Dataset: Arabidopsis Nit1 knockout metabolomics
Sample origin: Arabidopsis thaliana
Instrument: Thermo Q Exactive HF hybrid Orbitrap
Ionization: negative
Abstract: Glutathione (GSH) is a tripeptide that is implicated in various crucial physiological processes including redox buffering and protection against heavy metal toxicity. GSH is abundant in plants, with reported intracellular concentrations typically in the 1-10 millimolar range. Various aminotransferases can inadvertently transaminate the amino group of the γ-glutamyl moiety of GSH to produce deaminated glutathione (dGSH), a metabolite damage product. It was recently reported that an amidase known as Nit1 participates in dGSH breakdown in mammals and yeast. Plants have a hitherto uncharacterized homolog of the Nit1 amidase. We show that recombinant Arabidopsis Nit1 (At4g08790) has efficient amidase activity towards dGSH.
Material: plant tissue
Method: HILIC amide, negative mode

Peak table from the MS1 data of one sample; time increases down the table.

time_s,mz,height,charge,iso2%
393,285.0618,4.6e6,1,-
393,99.0076,3.0e6,-,-
393,129.0183,1.9e6,-,-
393,205.8393,8.3e5,-,-
393,207.8364,8.2e5,-,-
393,155.8648,6.2e5,-,-
393,132.8668,5.0e5,-,-
393,310.0339,4.3e5,-,-
393,125.8720,3.7e5,-,-
393,134.8640,3.4e5,-,-
393,274.0571,3.2e5,-,-
394,351.1201,4.8e6,1,2
394,96.9589,2.1e6,-,-
394,354.1562,7.8e5,1,-
394,572.0611,7.1e5,1,21
394,71.0125,6.6e5,-,-
394,135.8937,4.4e5,-,-
394,320.9594,4.4e5,-,-
394,91.0025,1.9e6,-,-
395,100.9324,7.2e5,-,-
395,128.0342,4.5e6,-,-
395,129.0183,3.6e6,-,-
395,250.0942,1.4e6,1,7
395,123.0259,1.2e6,-,-
395,85.0282,9.9e5,1,-
395,226.0123,8.6e5,-,-
395,123.0288,5.5e5,-,-
395,496.0980,4.9e5,-,-
395,226.9366,4.6e5,-,-
395,371.0991,3.3e5,-,-
396,134.8936,4.2e6,-,-
396,263.0234,3.7e6,-,-
396,223.0974,2.5e6,1,-
396,427.1614,2.3e6,1,-
396,136.8906,1.5e6,-,-
396,609.1475,1.5e6,-,-
396,471.1511,1.4e6,1,-
396,179.1071,1.3e6,1,-
396,100.0028,1.2e6,-,-
396,273.0750,1.1e6,-,-
